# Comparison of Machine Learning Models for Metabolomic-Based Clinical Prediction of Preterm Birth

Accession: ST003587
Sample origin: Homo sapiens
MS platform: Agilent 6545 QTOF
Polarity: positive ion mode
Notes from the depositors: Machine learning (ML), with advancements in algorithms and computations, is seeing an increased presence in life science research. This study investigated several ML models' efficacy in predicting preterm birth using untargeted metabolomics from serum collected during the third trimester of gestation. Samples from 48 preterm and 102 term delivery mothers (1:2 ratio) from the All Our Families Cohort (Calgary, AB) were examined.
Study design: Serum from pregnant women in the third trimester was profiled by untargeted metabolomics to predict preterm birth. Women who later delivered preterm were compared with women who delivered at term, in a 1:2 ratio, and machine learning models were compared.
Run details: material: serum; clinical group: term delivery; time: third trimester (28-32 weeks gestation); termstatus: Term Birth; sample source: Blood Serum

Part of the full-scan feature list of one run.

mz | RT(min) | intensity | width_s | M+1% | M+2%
365.159 | 12.36 | 3.0e2 | 2 | - | -
100.956 | 12.37 | 6.2e2 | 14 | - | -
414.326 | 12.37 | 5.9e2 | 176 | - | -
142.991 | 12.37 | 3.8e2 | 14 | - | -
162.906 | 12.37 | 3.3e2 | 3 | - | -
230.248 | 12.37 | 3.1e2 | 7 | - | -
117.979 | 12.37 | 2.8e2 | 6 | - | -
100.112 | 12.39 | 1.1e3 | 157 | - | -
381.202 | 12.39 | 3.9e2 | 4 | - | -
203.930 | 12.39 | 3.6e2 | 2 | - | -
75.945 | 12.40 | 6.5e2 | 15 | - | -
139.987 | 12.41 | 9.5e2 | 12 | - | -
99.969 | 12.41 | 7.5e2 | 14 | - | -
282.278 | 12.41 | 5.1e2 | 10 | - | -
145.955 | 12.42 | 1.1e3 | 14 | - | -
140.995 | 12.42 | 1.0e3 | 11 | - | -
508.580 | 12.42 | 4.9e2 | 10 | - | -
114.956 | 12.42 | 4.1e2 | 16 | - | -
123.964 | 12.43 | 3.5e2 | 7 | - | -
77.940 | 12.43 | 2.8e2 | 3 | - | -
118.967 | 12.43 | 5.1e2 | 17 | - | -
243.884 | 12.44 | 6.4e2 | 7 | - | -
185.988 | 12.44 | 2.8e2 | 3 | - | -
284.909 | 12.45 | 4.3e2 | 13 | - | -
162.906 | 12.46 | 2.7e2 | 5 | - | -
568.565 | 12.46 | 7.0e2 | 7 | - | -
80.947 | 12.46 | 2.6e2 | 3 | - | -
405.154 | 12.48 | 1.0e3 | 5 | - | -
341.159 | 12.48 | 6.5e2 | 5 | - | -
727.274 | 12.48 | 4.6e2 | 2 | - | -
407.150 | 12.48 | 4.4e2 | 5 | - | -
376.318 | 12.48 | 4.0e2 | 5 | - | -
325.210 | 12.48 | 3.7e2 | 3 | - | -
311.255 | 12.48 | 2.5e2 | 3 | - | -
140.068 | 12.48 | 1.1e3 | 3 | - | -
463.338 | 12.48 | 6.1e2 | 5 | - | -
489.354 | 12.48 | 4.6e2 | 4 | - | -
427.245 | 12.48 | 3.1e2 | 2 | - | -
274.273 | 12.49 | 6.4e2 | 28 | - | -
557.378 | 12.49 | 5.6e2 | 3 | - | -
90.976 | 12.49 | 5.4e2 | 4 | - | -
266.172 | 12.49 | 4.3e2 | 4 | - | -
281.247 | 12.49 | 3.7e2 | 3 | - | -
203.931 | 12.49 | 3.4e2 | 8 | - | -
240.233 | 12.50 | 2.4e2 | 3 | - | -
509.380 | 12.50 | 1.2e3 | 3 | 35 | -
531.362 | 12.50 | 4.4e2 | 2 | - | -
487.338 | 12.50 | 3.3e2 | 3 | - | -
80.947 | 12.50 | 2.9e2 | 3 | - | -
566.621 | 12.51 | 2.9e2 | 5 | - | -
157.083 | 12.52 | 3.4e2 | 5 | - | -
381.202 | 12.53 | 5.2e2 | 3 | - | -
708.510 | 12.53 | 2.7e2 | 3 | - | -
240.233 | 12.54 | 2.9e2 | 2 | - | -
117.959 | 12.54 | 3.4e2 | 6 | - | -
282.279 | 12.55 | 2.6e2 | 5 | - | -
638.607 | 12.58 | 3.1e2 | 6 | - | -
243.884 | 12.58 | 5.7e2 | 25 | - | -
162.906 | 12.58 | 2.5e2 | 4 | - | -
123.964 | 12.59 | 4.0e2 | 8 | - | -
114.956 | 12.59 | 3.7e2 | 14 | - | -
226.217 | 12.60 | 2.6e2 | 7 | - | -
376.317 | 12.60 | 4.9e2 | 5 | - | -
185.989 | 12.60 | 2.6e2 | 2 | - | -
118.967 | 12.61 | 5.0e2 | 16 | - | -
254.247 | 12.62 | 3.9e2 | 18 | - | -
535.395 | 12.62 | 3.7e2 | 3 | - | -
350.212 | 12.63 | 6.9e2 | 3 | - | -
548.611 | 12.64 | 4.1e2 | 12 | - | -
123.964 | 12.64 | 3.2e2 | 2 | - | -
284.910 | 12.65 | 4.9e2 | 22 | - | -
80.940 | 12.65 | 3.9e2 | 3 | - | -
429.261 | 12.66 | 2.7e2 | 1 | - | -
203.931 | 12.67 | 3.1e2 | 11 | - | -
247.166 | 12.69 | 4.3e2 | 69 | - | -
145.985 | 12.70 | 4.1e2 | 25 | - | -
311.145 | 12.70 | 3.3e2 | 7 | - | -
536.612 | 12.70 | 3.8e2 | 12 | - | -
180.138 | 12.71 | 4.5e2 | 141 | - | -
123.964 | 12.73 | 3.0e2 | 3 | - | -
363.181 | 12.73 | 6.3e2 | 3 | - | -
408.308 | 12.79 | 1.1e3 | 5 | 24 | -
431.383 | 12.79 | 7.2e2 | 4 | - | -
80.940 | 12.80 | 3.2e2 | 9 | - | -
101.071 | 12.81 | 3.8e2 | 4 | - | -
369.427 | 12.81 | 2.7e2 | 6 | - | -
240.233 | 12.84 | 2.4e2 | 2 | - | -
123.964 | 12.86 | 3.1e2 | 7 | - | -
311.145 | 12.87 | 2.8e2 | 3 | - | -
75.945 | 12.87 | 2.7e2 | 2 | - | -
369.296 | 12.87 | 3.3e2 | 3 | - | -
362.924 | 12.87 | 3.2e2 | 6 | - | -
491.369 | 12.89 | 1.3e3 | 4 | 27 | -
469.387 | 12.89 | 7.0e2 | 3 | - | -
514.444 | 12.89 | 2.9e2 | 2 | - | -
203.931 | 12.90 | 2.9e2 | 9 | - | -
535.333 | 12.90 | 2.9e2 | 2 | - | -
111.020 | 12.91 | 3.3e2 | 5 | - | -
101.071 | 12.91 | 2.4e2 | 3 | - | -
559.130 | 12.93 | 2.6e2 | 2 | - | -
431.383 | 12.94 | 1.2e3 | 3 | - | -
708.510 | 12.94 | 5.1e2 | 3 | - | -
424.281 | 12.95 | 4.6e2 | 4 | - | -
521.418 | 12.95 | 4.0e2 | 5 | - | -
430.913 | 12.95 | 5.2e2 | 121 | - | -
250.178 | 12.96 | 6.7e2 | 5 | - | -
537.411 | 12.96 | 6.6e2 | 3 | - | -
583.392 | 12.96 | 5.7e2 | 3 | - | -
513.352 | 12.96 | 5.3e2 | 4 | - | -
559.393 | 12.96 | 4.0e2 | 2 | - | -
476.295 | 12.97 | 3.9e2 | 2 | - | -
675.379 | 12.97 | 3.8e2 | 2 | - | -
362.925 | 12.97 | 3.6e2 | 12 | - | -
354.193 | 12.97 | 3.6e2 | 5 | - | -
489.353 | 12.97 | 3.4e2 | 3 | - | -
90.976 | 12.97 | 1.2e3 | 4 | - | -
216.923 | 12.97 | 8.4e2 | 35 | - | -
266.172 | 12.97 | 6.7e2 | 5 | - | -
396.222 | 12.97 | 4.1e2 | 6 | - | -
685.434 | 12.97 | 3.6e2 | 2 | - | -
437.192 | 12.98 | 5.8e2 | 6 | - | -
515.369 | 12.98 | 3.5e2 | 3 | - | -
441.297 | 12.98 | 3.4e2 | 4 | - | -
203.931 | 12.98 | 2.8e2 | 3 | - | -
586.502 | 12.99 | 9.4e2 | 4 | 39 | -
140.068 | 12.99 | 7.3e2 | 4 | - | -
254.247 | 12.99 | 4.1e2 | 78 | - | -
379.915 | 12.99 | 3.0e2 | 6 | - | -
294.938 | 12.99 | 6.8e2 | 43 | - | -
218.920 | 12.99 | 2.9e2 | 4 | - | -
397.215 | 13.01 | 8.2e2 | 7 | - | -
379.915 | 13.03 | 2.5e2 | 2 | - | -
708.510 | 13.04 | 4.5e2 | 20 | - | -
429.404 | 13.05 | 3.4e2 | 5 | - | -
75.945 | 13.05 | 2.9e2 | 3 | - | -
140.995 | 13.06 | 5.4e2 | 5 | - | -
118.966 | 13.06 | 3.1e2 | 2 | - | -
388.211 | 13.06 | 2.6e2 | 3 | - | -
115.964 | 13.07 | 3.7e2 | 4 | - | -
352.896 | 13.07 | 3.3e2 | 16 | - | -
90.507 | 13.07 | 5.4e2 | 5 | - | -
139.987 | 13.07 | 4.7e2 | 5 | - | -
99.969 | 13.07 | 3.4e2 | 4 | - | -
247.167 | 13.08 | 3.3e2 | 27 | - | -
80.940 | 13.08 | 2.6e2 | 2 | - | -
338.341 | 13.08 | 2.6e2 | 3 | - | -
514.445 | 13.09 | 3.7e2 | 5 | - | -
203.931 | 13.10 | 2.8e2 | 5 | - | -
140.068 | 13.11 | 7.4e2 | 4 | - | -
513.351 | 13.11 | 3.9e2 | 2 | - | -
266.173 | 13.11 | 3.7e2 | 3 | - | -
107.966 | 13.12 | 6.2e2 | 84 | - | -
491.370 | 13.12 | 1.2e3 | 4 | 31 | -
339.182 | 13.12 | 7.7e2 | 5 | - | -
218.920 | 13.12 | 3.0e2 | 6 | - | -
437.192 | 13.13 | 5.2e2 | 4 | - | -
607.390 | 13.13 | 5.1e2 | 3 | - | -
685.432 | 13.13 | 2.4e2 | 2 | - | -
243.941 | 13.13 | 8.4e2 | 43 | - | -
586.502 | 13.13 | 6.5e2 | 3 | - | -
407.169 | 13.13 | 5.3e2 | 5 | - | -
535.395 | 13.13 | 3.8e2 | 2 | - | -
341.178 | 13.13 | 3.1e2 | 3 | - | -
240.232 | 13.13 | 2.8e2 | 2 | - | -
118.085 | 13.18 | 2.5e2 | 4 | - | -
460.269 | 13.19 | 5.4e2 | 11 | - | -
388.211 | 13.19 | 3.9e2 | 5 | - | -
362.926 | 13.19 | 3.3e2 | 4 | - | -
240.232 | 13.20 | 2.8e2 | 3 | - | -
123.964 | 13.21 | 3.5e2 | 4 | - | -
504.323 | 13.22 | 3.3e2 | 2 | - | -
437.192 | 13.26 | 4.3e2 | 14 | - | -
362.926 | 13.26 | 3.3e2 | 2 | - | -
352.896 | 13.28 | 3.3e2 | 14 | - | -
142.991 | 13.29 | 2.8e2 | 4 | - | -
203.931 | 13.32 | 2.7e2 | 5 | - | -
337.103 | 13.33 | 3.5e2 | 8 | - | -
311.145 | 13.36 | 2.9e2 | 11 | - | -
282.278 | 13.37 | 2.8e2 | 5 | - | -
362.925 | 13.38 | 3.4e2 | 6 | - | -
226.217 | 13.38 | 3.4e2 | 4 | - | -
563.426 | 13.39 | 3.1e2 | 4 | - | -
708.509 | 13.39 | 2.8e2 | 3 | - | -
337.104 | 13.41 | 2.4e2 | 1 | - | -
130.159 | 13.44 | 4.2e2 | 76 | - | -
362.926 | 13.46 | 2.7e2 | 2 | - | -
80.940 | 13.47 | 3.5e2 | 7 | - | -
298.345 | 13.48 | 3.0e2 | 2 | - | -
352.896 | 13.49 | 3.9e2 | 4 | - | -
203.931 | 13.49 | 3.1e2 | 7 | - | -
123.964 | 13.49 | 3.0e2 | 6 | - | -
337.104 | 13.51 | 3.3e2 | 21 | - | -
101.071 | 13.52 | 3.2e2 | 6 | - | -
362.925 | 13.54 | 2.7e2 | 3 | - | -
101.964 | 13.58 | 3.0e2 | 7 | - | -
274.273 | 13.59 | 3.4e2 | 6 | - | -
226.217 | 13.59 | 2.7e2 | 3 | - | -
269.207 | 13.60 | 2.9e2 | 6 | - | -
286.905 | 13.60 | 2.7e2 | 2 | - | -
365.135 | 13.61 | 9.7e2 | 93 | - | -
